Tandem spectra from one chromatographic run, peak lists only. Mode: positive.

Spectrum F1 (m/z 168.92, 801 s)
91.1118 46
95.0856 81
97.1341 51
109.0649 116
111.0666 53
119.9509 68
120.0236 197
123.0804 86
123.9481 301
124.9512 59
125.9737 999
127.0390 177
132.9616 52
136.0632 758
136.1783 63
138.1351 54
139.9423 90
139.9526 93
140.0704 179
140.9735 49
141.0660 229
149.9066 108
150.1837 49
150.9145 557
151.0390 126
151.0755 234
151.1118 95
152.0583 96

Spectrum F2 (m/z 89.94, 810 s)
68.9933 122
72.0444 46
77.9987 999
82.9965 594
87.0040 606

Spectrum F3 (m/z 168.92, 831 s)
55.9328 53
71.0517 59
71.9086 66
109.0650 100
119.9509 171
120.0236 148
121.0537 54
123.0004 56
123.9482 338
125.9737 999
126.0548 103
127.0391 242
136.0632 444
139.9437 107
141.0662 176
141.0914 69
142.1443 55
149.9061 109
150.0553 78
150.8693 63
150.9145 550
151.0393 132
151.0754 166
151.1118 100
151.8958 84
152.0583 90
155.8427 51
160.8713 59

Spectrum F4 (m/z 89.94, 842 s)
68.9934 116
77.9987 999
82.9965 666
87.0039 695

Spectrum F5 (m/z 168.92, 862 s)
70.9966 61
86.0595 65
95.9506 77
109.0650 66
118.1457 62
119.9510 203
119.9750 79
120.0237 187
123.0805 113
123.9483 341
124.9511 69
125.9736 999
127.0389 309
136.0632 704
139.9423 112
140.9737 66
141.0659 251
142.9786 56
149.9057 132
150.9145 606
150.9593 96
151.0387 122
151.0498 150
151.0753 255
152.0582 126
155.9603 84
158.0430 66

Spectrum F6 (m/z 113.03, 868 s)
72.9372 198
78.9895 149
89.9391 153
95.0491 999
105.0659 179

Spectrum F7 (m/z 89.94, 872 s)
58.9560 52
68.9933 150
76.9467 52
77.9987 999
78.9987 76
82.9965 639
83.0304 48
87.0040 639
88.0043 78

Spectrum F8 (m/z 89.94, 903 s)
60.0453 44
68.9934 155
72.0442 63
77.9987 999
78.9988 85
82.9965 566
87.0040 519
88.0044 41

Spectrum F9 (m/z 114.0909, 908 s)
54.9427 47
59.0599 45
69.0492 45
69.0697 81
72.9372 67
74.9789 46
79.0541 538
91.8601 44
96.0807 999
97.0647 303

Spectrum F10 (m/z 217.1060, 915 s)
111.0440 57
111.0805 47
155.0703 999
173.0809 461
175.8792 71
199.0966 461

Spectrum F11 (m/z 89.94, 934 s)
52.9539 48
60.9545 45
64.0003 44
68.9935 93
74.0079 45
74.9188 47
75.8913 48
77.1087 56
77.9987 999
78.9988 61
82.9965 520
87.0040 520
88.0043 93

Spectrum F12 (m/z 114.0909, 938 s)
69.0698 122
79.0542 524
96.0807 999
97.0648 224
104.1058 42
109.9339 47

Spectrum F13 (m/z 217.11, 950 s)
111.0440 63
111.0804 49
155.0702 999
173.0808 451
175.8792 71
199.0964 436

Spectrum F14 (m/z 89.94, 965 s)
68.9934 116
72.0443 52
77.9987 999
78.9991 53
82.9964 531
87.0040 533

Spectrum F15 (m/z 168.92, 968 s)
73.8891 67
84.9014 68
89.0193 58
109.0649 83
111.0447 56
116.0285 66
119.9509 101
120.0236 211
123.9482 235
125.0597 82
125.9737 999
127.0389 348
135.8501 67
136.0632 972
139.9540 75
141.0548 70
141.0660 236
144.0305 60
149.9069 162
150.9147 583
151.0394 91
151.0508 81
151.0749 148
151.8954 76
152.0583 130

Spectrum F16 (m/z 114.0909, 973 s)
52.0030 40
68.0496 54
69.0699 93
70.9262 56
72.9369 74
77.0947 44
79.0542 518
84.9515 41
92.0325 43
96.0808 999
97.0648 270

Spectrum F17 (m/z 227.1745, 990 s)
119.9511 70
120.0236 98
169.9299 110
209.8734 61
210.1683 999

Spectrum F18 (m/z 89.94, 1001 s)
50.9238 53
68.9935 191
72.0443 62
72.9350 60
77.9987 999
78.9987 88
82.9965 471
83.9970 62
87.0040 642

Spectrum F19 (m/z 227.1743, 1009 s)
100.1121 111
209.1648 999
227.1755 101

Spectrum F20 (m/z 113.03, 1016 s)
54.9433 145
57.0210 226
58.9700 187
72.8828 165
77.0832 181
80.9449 195
94.1176 168
95.0490 999
95.0853 353
96.8560 183
100.9633 180
101.0037 196
109.9653 202

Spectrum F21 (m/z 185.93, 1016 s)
120.0237 52
140.9747 159
141.9728 45
141.9787 44
142.9428 46
145.1047 49
153.9114 105
167.9172 999
169.9063 218
171.9218 192
181.9175 108
185.9277 548

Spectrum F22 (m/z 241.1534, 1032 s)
114.0913 97
143.1179 81
197.8547 44
205.1335 90
223.1440 999
224.1281 212
241.1546 74

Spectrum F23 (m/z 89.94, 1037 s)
61.0617 47
68.9935 140
69.0709 48
71.8892 55
72.0443 77
77.9988 999
78.9988 110
82.9965 415
86.0151 50
86.0422 51
87.0041 575
88.0042 110

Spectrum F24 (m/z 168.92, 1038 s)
67.0069 61
91.0041 54
119.9512 79
120.0234 281
122.0598 65
122.8325 60
123.0799 121
123.9480 166
125.9736 999
127.0389 204
133.0970 57
135.0553 76
136.0632 870
139.9526 102
141.0659 215
148.0405 85
149.9066 124
150.9082 145
150.9146 629
151.0505 60
151.0753 180
152.0578 158
157.0458 220

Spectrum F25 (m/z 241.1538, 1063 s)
100.1121 40
114.0914 112
143.1180 94
205.1337 89
223.1442 999
224.1283 216
241.1548 75

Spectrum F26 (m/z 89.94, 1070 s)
68.9934 118
77.9987 999
78.9987 46
82.9965 495
87.0040 606

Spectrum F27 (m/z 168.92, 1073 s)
120.0237 45
125.9737 177
127.0390 53
136.0632 238
136.0995 78
150.9145 106
151.0754 41
151.0867 322
152.0945 999

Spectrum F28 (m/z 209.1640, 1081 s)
83.0855 24
96.0809 27
100.1121 403
110.0602 47
127.0867 259
139.0867 394
190.9334 55
192.1385 31
209.1650 999

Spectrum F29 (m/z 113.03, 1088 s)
57.0210 223
72.9370 307
95.0491 999
95.0854 483
100.0949 198

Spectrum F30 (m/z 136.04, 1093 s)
50.0668 151
50.9090 150
51.9873 163
62.0761 164
67.0042 183
84.8796 186
88.0163 165
89.0656 164
89.9422 167
113.0133 172
119.9508 459
119.9753 250
120.0235 999
127.8882 142

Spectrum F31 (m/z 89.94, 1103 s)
68.9932 101
72.0442 44
77.9986 999
78.9986 49
80.0822 44
82.9963 530
87.0039 640

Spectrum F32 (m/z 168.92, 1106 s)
111.0438 48
119.9508 59
120.0236 215
123.0803 76
123.1168 40
123.9484 131
125.9736 616
127.0388 164
135.0558 76
136.0632 999
139.9528 50
141.0660 172
149.9065 96
150.9082 70
150.9146 361
151.0505 63
151.0750 135
151.0865 85
151.1119 58
152.0580 162
152.0944 278

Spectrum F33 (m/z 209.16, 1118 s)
83.0855 46
96.0808 42
100.1121 863
110.0601 110
127.0867 625
139.0867 999
167.9111 84
190.9333 617
192.1384 90

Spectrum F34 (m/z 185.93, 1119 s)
140.9746 129
141.9713 47
141.9783 51
145.1042 55
153.9112 99
167.9171 999
167.9375 45
169.9062 194
171.9218 130
181.9173 123
185.9276 540

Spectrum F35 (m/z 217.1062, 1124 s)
111.0441 54
111.0804 46
155.0703 999
173.0809 453
175.8792 60
199.0965 443

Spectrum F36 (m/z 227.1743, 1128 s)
120.0236 100
169.9296 62
210.1682 999

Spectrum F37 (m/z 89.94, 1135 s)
68.9934 86
77.9987 999
78.9988 80
82.9964 375
87.0040 406
88.0041 56

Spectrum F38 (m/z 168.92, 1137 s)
55.0568 76
55.0659 76
58.0706 58
75.0704 70
99.0529 72
109.0647 103
111.0101 74
116.0566 62
119.9508 132
120.0235 378
123.0804 128
123.1169 94
123.9482 195
125.9736 945
127.0389 242
128.1418 64
128.1650 67
135.0550 114
136.0631 999
139.9530 107
141.0660 211
149.9066 112
150.9143 754
151.0391 104
151.0754 222
151.1113 129
152.0582 240
152.0944 106

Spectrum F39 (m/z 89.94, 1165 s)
65.9447 48
68.9933 147
69.0636 55
72.0443 45
73.8821 41
77.9986 999
78.9987 58
82.9964 479
84.8950 42
87.0038 390
88.0044 60

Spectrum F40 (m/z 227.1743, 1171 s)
120.0234 130
169.9299 110
209.8732 40
209.9247 65
210.1680 999

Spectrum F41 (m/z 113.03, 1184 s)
72.9371 340
77.9342 146
86.0669 177
95.0492 999
95.0856 503

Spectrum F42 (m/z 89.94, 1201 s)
68.9934 124
77.9988 999
82.9965 477
87.0041 525

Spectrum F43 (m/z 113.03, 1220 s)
50.0794 170
77.9985 320
78.9126 185
86.9327 177
95.0490 999
95.0855 519
96.0314 174

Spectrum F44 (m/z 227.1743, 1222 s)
120.0235 143
169.9299 79
209.9247 65
210.1681 999

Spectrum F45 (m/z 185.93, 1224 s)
120.0235 124
129.9710 41
140.9745 158
141.9718 41
141.9783 49
145.1041 50
153.9111 105
167.9170 999
169.9059 205
171.9215 131
181.9174 123
185.9274 593

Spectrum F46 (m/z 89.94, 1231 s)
66.0919 50
68.9932 209
72.0438 42
77.9987 999
78.9988 83
81.0666 48
82.9965 404
83.9869 44
87.0039 579

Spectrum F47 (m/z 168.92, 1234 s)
64.8916 55
70.0181 70
71.9268 65
88.8739 57
99.0438 65
99.1127 60
109.0650 74
119.9182 69
120.0236 442
123.9480 164
125.9736 999
127.0389 256
136.0631 847
141.0655 108
149.9063 102
150.9143 634
151.0751 217
158.9529 63
159.9799 65

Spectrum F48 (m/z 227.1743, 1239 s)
100.1121 107
209.1648 999
227.1755 174

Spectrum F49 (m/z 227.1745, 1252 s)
120.0238 173
169.9302 103
209.9250 55
210.1683 999

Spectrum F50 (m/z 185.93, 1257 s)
120.0237 164
140.9746 141
141.9785 49
145.1046 47
153.9113 115
167.9172 999
167.9380 44
169.9062 196
171.9218 125
181.9176 86
185.9277 620

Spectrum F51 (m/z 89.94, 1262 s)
52.9271 42
55.9275 40
56.0562 43
68.9935 224
77.9987 999
78.9990 92
80.0955 47
82.9965 464
87.0040 611
88.0041 88

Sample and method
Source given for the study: environmental samples
Acquired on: LTQ Orbitrap Velos Pro
Material: stream water
Setting: Alex Branch stream
Health: hydraulic fracturing impacted
Microcosm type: abiotic
Treatment: DBNPA biocide
Time: day 14
Dataset: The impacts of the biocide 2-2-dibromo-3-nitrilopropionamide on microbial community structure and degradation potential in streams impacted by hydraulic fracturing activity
